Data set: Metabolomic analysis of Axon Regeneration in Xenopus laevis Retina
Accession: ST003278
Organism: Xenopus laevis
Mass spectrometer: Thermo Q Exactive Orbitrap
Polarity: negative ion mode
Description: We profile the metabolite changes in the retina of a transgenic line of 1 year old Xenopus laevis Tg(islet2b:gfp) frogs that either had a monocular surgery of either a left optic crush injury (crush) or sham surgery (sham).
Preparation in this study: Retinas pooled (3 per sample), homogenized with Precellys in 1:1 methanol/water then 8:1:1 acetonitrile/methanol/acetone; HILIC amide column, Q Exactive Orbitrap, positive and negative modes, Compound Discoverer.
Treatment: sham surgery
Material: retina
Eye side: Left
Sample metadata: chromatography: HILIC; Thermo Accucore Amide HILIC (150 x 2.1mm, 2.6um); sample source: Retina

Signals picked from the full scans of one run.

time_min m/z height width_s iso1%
4.90 82.9530 2.6e5 7 -
4.90 163.8389 2.0e5 5 -
4.90 203.7989 1.9e5 5 -
4.90 259.8168 1.7e5 4 -
4.90 223.8496 1.5e5 3 -
4.90 172.8674 1.5e5 6 -
4.90 125.8994 1.4e5 5 -
4.90 441.6821 1.3e5 4 -
4.90 180.8993 1.3e5 4 -
4.90 177.8444 1.2e5 4 -
4.90 439.6850 1.2e5 4 -
4.90 258.0469 1.2e5 5 -
4.90 179.8417 1.0e5 4 -
4.90 195.8061 9.8e4 9 -
4.90 138.8594 9.7e4 6 -
4.90 203.8443 9.3e4 4 -
4.91 197.8033 8.8e4 6 -
5.02 91.0025 4.6e6 5 2
5.02 80.9736 5.0e5 8 -
5.05 160.8413 4.0e6 12 -
5.05 164.8355 1.3e6 7 -
5.05 219.8551 2.8e5 4 -
5.05 221.8522 2.6e5 4 2
5.05 158.8460 2.5e5 7 -
5.05 161.8417 1.6e5 12 -
5.05 136.8610 1.2e5 9 -
5.05 180.8991 9.4e4 21 -
5.07 91.0025 4.6e6 8 2
5.09 186.1032 8.9e4 5 -
5.11 112.9845 7.1e5 6 -
5.12 160.8413 3.7e6 5 -
5.12 164.8353 1.1e6 3 -
5.12 134.8647 7.0e5 20 -
5.12 134.8648 4.5e5 10 -
5.12 170.8702 2.2e5 9 -
5.12 82.9707 2.2e5 4 -
5.12 118.9297 1.1e5 8 -
5.16 91.0024 1.6e6 5 -
5.19 134.8639 3.2e5 8 -
5.23 91.0024 1.5e6 8 -
5.25 91.0024 1.8e6 6 -
5.25 80.9736 2.1e5 9 -
5.26 123.9010 1.0e5 9 -
5.38 91.0024 9.1e5 5 -
5.38 80.9736 1.5e5 8 -
5.38 128.9585 1.2e5 5 2
5.38 136.8621 1.2e5 6 -
5.44 160.8413 2.5e5 7 -
5.44 162.8383 2.4e5 6 2
5.44 128.9586 1.0e5 3 -
5.68 91.0024 2.2e5 4 -
5.77 91.0024 3.5e5 5 2
5.79 112.9845 3.0e5 3 2
5.89 112.9845 1.6e5 6 -
6.10 91.0025 1.9e5 7 -
6.20 91.0024 4.6e5 3 3
6.20 112.9845 1.6e5 5 2
6.38 112.9845 2.0e5 4 2
6.57 91.0024 4.3e5 4 -
6.80 112.9845 2.7e5 5 2
6.80 162.8383 1.3e5 4 -
6.80 160.8413 1.3e5 4 -
6.92 91.0025 3.6e5 4 2
6.92 162.8383 2.0e5 4 2
7.02 112.9845 2.5e5 3 -
7.02 160.8413 1.4e5 5 -
7.02 162.8383 1.3e5 5 -
7.13 162.8383 1.6e5 3 -
7.13 91.0025 1.5e5 6 -
7.15 112.9845 2.0e5 6 -
7.16 160.8413 1.6e5 6 -
7.23 112.9845 2.7e5 3 2
7.32 91.0024 2.4e5 4 -
7.41 112.9845 1.4e5 5 3
7.43 91.0024 2.8e5 4 4
7.51 162.8383 1.1e5 5 -
7.58 160.8412 1.3e5 5 -
7.62 112.9845 1.8e5 3 3
7.62 91.0024 1.8e5 4 -
7.64 160.8413 1.7e5 4 -
7.64 162.8383 1.6e5 3 -
7.72 112.9845 1.8e5 4 -
7.72 160.8412 1.1e5 4 -
7.72 162.8383 1.1e5 4 -
8.00 160.8412 1.2e5 5 3
8.16 160.8412 2.3e5 3 -
8.16 162.8383 2.2e5 3 -
8.16 112.9845 1.8e5 4 -
8.23 160.8412 1.8e5 4 -
8.23 112.9845 1.4e5 4 3
8.26 162.8383 2.1e5 5 -
8.39 112.9845 1.1e5 5 -
8.46 160.8412 1.5e5 4 -
8.46 162.8383 1.5e5 4 -
8.63 162.8383 1.6e5 3 -
8.63 112.9845 1.2e5 4 -
8.70 162.8383 8.9e4 3 -
8.73 112.9845 1.3e5 6 -
8.73 160.8412 1.2e5 5 -
8.93 91.0025 2.3e5 6 -
8.93 112.9845 8.9e4 5 -
8.94 91.0024 2.3e5 8 -
9.07 160.8415 9.1e4 5 -
9.14 160.8413 1.8e5 3 -
9.14 162.8383 1.7e5 3 -
9.19 91.0025 1.3e5 5 -
9.35 160.8412 1.2e5 3 -
9.35 162.8383 1.1e5 3 -
9.36 91.0024 1.2e5 6 -
9.45 112.9845 1.4e5 3 -
9.45 162.8383 1.2e5 4 -
9.54 160.8412 2.4e5 5 -
9.54 112.9845 2.3e5 4 -
9.61 112.9845 1.5e5 3 4
9.66 112.9845 1.9e5 5 3
9.66 160.8413 1.6e5 4 3
9.80 91.0024 6.1e5 3 -
9.90 91.0025 3.5e5 9 -
9.90 112.9845 1.4e5 3 -
9.90 160.8413 9.2e4 3 -
9.99 91.0024 4.1e5 3 -
9.99 160.8413 1.6e5 6 -
10.03 160.8412 2.3e5 5 -
10.03 162.8383 2.2e5 8 -
10.13 112.9845 1.1e5 5 -
10.55 160.8413 2.6e5 6 -
10.55 112.9845 1.6e5 4 -
10.64 160.8413 2.6e5 5 -
10.64 112.9845 1.3e5 3 3
10.79 112.9845 1.7e5 4 -
10.92 160.8413 2.1e5 15 -
10.92 112.9845 1.3e5 4 -
11.16 160.8413 1.9e5 4 -
11.16 112.9845 1.9e5 4 2
11.16 105.0182 1.0e5 5 -
11.47 160.8413 1.8e5 4 8
11.47 112.9845 1.5e5 3 4
11.49 162.8383 4.1e5 4 2
11.49 172.0873 1.1e5 4 12
11.56 91.0024 2.0e5 4 -
11.63 160.8413 2.2e5 6 -
11.63 162.8383 2.1e5 4 -
11.70 160.8412 1.3e5 6 -
11.75 91.0025 2.0e5 4 -
11.75 112.9845 1.3e5 4 -
11.82 91.0025 3.7e5 3 8
11.84 162.8383 5.2e5 8 -
11.84 160.8415 4.4e5 4 -
11.84 197.8075 1.6e5 8 -
11.84 164.8354 1.6e5 10 -
11.88 91.0025 2.8e6 3 1
11.88 160.8413 9.8e5 3 -
11.88 82.9529 2.9e5 5 -
11.88 112.9845 2.8e5 5 -
11.88 105.0182 2.2e5 3 -
11.88 80.9736 1.8e5 5 2
11.88 84.9500 9.4e4 5 -
11.91 91.0024 2.3e5 4 -
11.93 162.8383 3.0e5 3 8
11.95 82.9529 2.3e5 4 -
11.95 208.0644 1.3e5 6 11
11.95 105.0182 1.2e5 4 -
11.95 132.8669 1.2e5 5 -
11.95 80.9736 1.1e5 4 -
11.95 256.0497 9.5e4 6 10
11.96 162.8383 1.1e6 10 2
11.96 172.0873 3.0e5 6 11
11.96 197.8075 1.9e5 9 3
11.98 160.8413 7.8e5 4 4
12.05 160.8413 1.0e6 4 2
12.05 172.0873 4.8e5 6 9
12.05 164.8354 3.2e5 4 -
12.05 82.9529 2.5e5 4 -
12.05 195.8104 2.2e5 6 2
12.05 208.0644 1.4e5 6 11
12.05 132.8669 1.4e5 6 -
12.05 199.8046 1.4e5 5 2
12.05 256.0497 1.3e5 6 11
12.10 91.0025 5.0e5 5 -
12.17 160.8413 2.8e5 3 -
12.17 162.8383 2.7e5 4 -
12.17 82.9529 1.3e5 4 -
12.19 91.0025 5.8e5 7 4
12.26 195.8104 1.2e5 7 -
12.28 162.8383 2.6e5 4 -
12.28 160.8413 2.6e5 4 -
12.28 105.0182 1.2e5 4 -
12.33 91.0024 2.2e5 4 -
12.36 160.8413 4.8e5 4 -
12.36 112.9845 1.9e5 5 -
12.36 82.9529 1.8e5 4 -
12.36 105.0182 1.4e5 4 -
12.36 80.9736 9.3e4 8 -
12.40 162.8383 6.4e5 6 3
12.40 172.0873 3.9e5 9 10
12.40 197.8075 3.0e5 4 -
12.40 195.8104 2.4e5 5 -
12.40 199.8046 1.5e5 5 3
12.40 256.0497 9.8e4 8 9
12.42 82.9529 1.7e5 3 -
12.42 132.8669 1.1e5 7 -
12.43 112.9845 1.9e5 5 -
12.52 160.8413 8.8e5 5 3
12.52 172.0873 4.1e5 3 9
12.52 164.8354 2.7e5 3 2
12.52 112.9845 2.3e5 3 2
12.52 132.8669 1.3e5 3 -
12.52 82.9529 1.1e5 3 -
12.52 208.0644 1.1e5 4 10
12.52 134.8639 9.2e4 3 -
12.52 256.0497 8.9e4 3 12
12.61 160.8413 6.4e5 6 3
12.61 197.8075 3.4e5 8 3
12.61 195.8104 2.8e5 8 3
12.61 164.8354 1.9e5 5 -
12.61 132.8669 1.3e5 5 -
12.77 160.8413 1.7e6 4 3
12.77 197.8075 8.1e5 4 3
12.77 195.8104 6.4e5 4 2
12.77 164.8354 5.1e5 4 -
12.77 172.0873 4.9e5 4 11
12.77 112.9845 2.7e5 4 2
12.77 132.8669 2.7e5 3 -
12.77 208.0644 1.6e5 4 11
12.77 187.8605 1.2e5 4 -
12.77 158.8459 1.1e5 4 -
12.77 256.0496 1.0e5 4 10
12.87 91.0025 1.8e5 4 -
12.89 160.8412 3.3e5 5 -
12.91 197.8075 4.8e5 7 3
12.91 195.8104 3.8e5 7 2
12.91 172.0873 2.9e5 8 7
12.92 91.0024 6.1e5 5 0
12.94 112.9845 1.3e5 8 2
12.96 160.8413 6.9e5 4 3
12.96 164.8354 2.0e5 7 -
12.96 132.8669 1.1e5 7 -
13.08 91.0024 4.4e5 5 -
13.08 160.8412 2.0e5 3 10
13.10 162.8383 6.2e5 4 2
13.10 132.8669 1.3e5 8 -
13.13 162.8383 3.0e5 3 4
13.13 105.0182 1.2e5 4 3
13.13 80.9736 8.8e4 7 -
13.24 197.8075 6.7e5 4 -
13.24 195.8104 4.9e5 4 2
13.24 172.0873 3.9e5 4 10
13.24 199.8046 3.2e5 4 2
13.24 160.8413 2.8e5 4 -
13.24 162.8383 2.6e5 3 -
13.32 197.8075 7.5e5 9 2
13.32 195.8104 5.8e5 9 -
13.32 112.9845 2.2e5 4 -
13.32 80.9736 1.1e5 4 -
13.32 105.0182 9.9e4 4 -
13.38 172.0873 5.7e5 4 10
13.38 208.0644 1.7e5 8 11
13.41 160.8413 5.3e5 3 -
13.41 162.8384 4.9e5 4 3
13.41 132.8669 1.3e5 9 -
13.50 160.8413 1.0e5 4 -
13.60 160.8413 2.0e5 4 -
13.60 105.0182 1.2e5 4 -
13.66 197.8075 1.0e6 6 -
13.66 195.8105 7.9e5 6 2
13.66 199.8046 4.9e5 6 3
13.66 162.8384 3.1e5 4 -
13.66 132.8669 1.3e5 4 -
13.66 164.8354 1.0e5 4 -
13.66 257.8194 9.9e4 4 -
13.66 255.8223 9.5e4 4 -
13.66 134.8640 8.8e4 10 -
13.78 82.9529 2.0e5 4 -
13.78 80.9736 1.8e5 4 -
13.78 160.8413 1.8e5 8 -
13.78 162.8383 1.5e5 4 -
13.78 105.0182 1.1e5 4 -
13.85 132.8669 1.0e5 3 -
14.02 197.8075 9.9e5 5 2
14.02 195.8104 7.4e5 5 2
14.02 172.0873 4.4e5 5 10
14.02 112.9845 1.9e5 20 -
14.02 208.0644 1.9e5 5 11
14.02 80.9736 1.2e5 5 -
14.02 201.8017 1.0e5 4 -
14.02 160.8413 9.6e4 5 -
14.02 162.8383 9.5e4 5 -
14.18 112.9845 1.4e5 5 -
14.30 91.0024 1.4e6 4 3
14.32 91.0025 1.2e6 6 4
14.34 91.0024 2.1e6 3 2
14.34 197.8075 1.3e6 7 2
14.34 195.8104 1.0e6 7 2
14.34 172.0873 5.0e5 7 10
14.34 82.9529 3.0e5 7 -
14.34 208.0644 2.7e5 7 9
14.34 80.9736 2.4e5 5 1
14.34 201.8016 1.2e5 7 3
14.34 105.0182 1.2e5 6 3
14.34 132.8669 1.0e5 7 -
14.34 84.9500 9.3e4 4 -
14.41 91.0025 9.3e5 6 -
14.41 132.8669 1.4e5 5 -
14.51 82.9529 2.4e5 4 -
14.60 91.0024 1.4e6 4 2
14.60 197.8075 9.8e5 7 2
14.60 172.0873 4.8e5 7 10
14.60 208.0644 2.1e5 8 -
14.60 105.0182 1.1e5 4 -
14.60 132.8669 1.1e5 4 -
14.60 134.8937 9.8e4 8 -
14.61 195.8104 7.6e5 7 -
14.61 201.8016 1.0e5 8 -
14.72 132.8669 1.3e5 6 -
14.72 105.0182 1.0e5 4 -
14.81 91.0024 2.0e6 8 -
14.81 82.9529 3.0e5 5 -
14.81 80.9736 2.5e5 4 -
14.81 105.0182 9.8e4 4 -
14.81 84.9499 9.4e4 4 -
14.86 91.0024 2.0e6 9 2
14.88 197.8075 1.6e6 4 2
14.88 91.0024 5.9e5 8 7
14.88 84.9500 1.2e5 4 -
14.89 91.0024 2.4e6 6 2
14.89 195.8104 1.2e6 4 2
14.89 172.0873 7.5e5 8 10
14.89 208.0644 3.6e5 8 10
14.89 112.9845 2.9e5 4 -
14.89 134.8937 2.2e5 8 -
14.89 132.8669 1.7e5 4 -
14.89 105.0182 1.6e5 4 4
14.89 201.8017 1.5e5 4 -
14.89 256.0497 1.2e5 8 12
14.89 134.8640 1.0e5 4 -
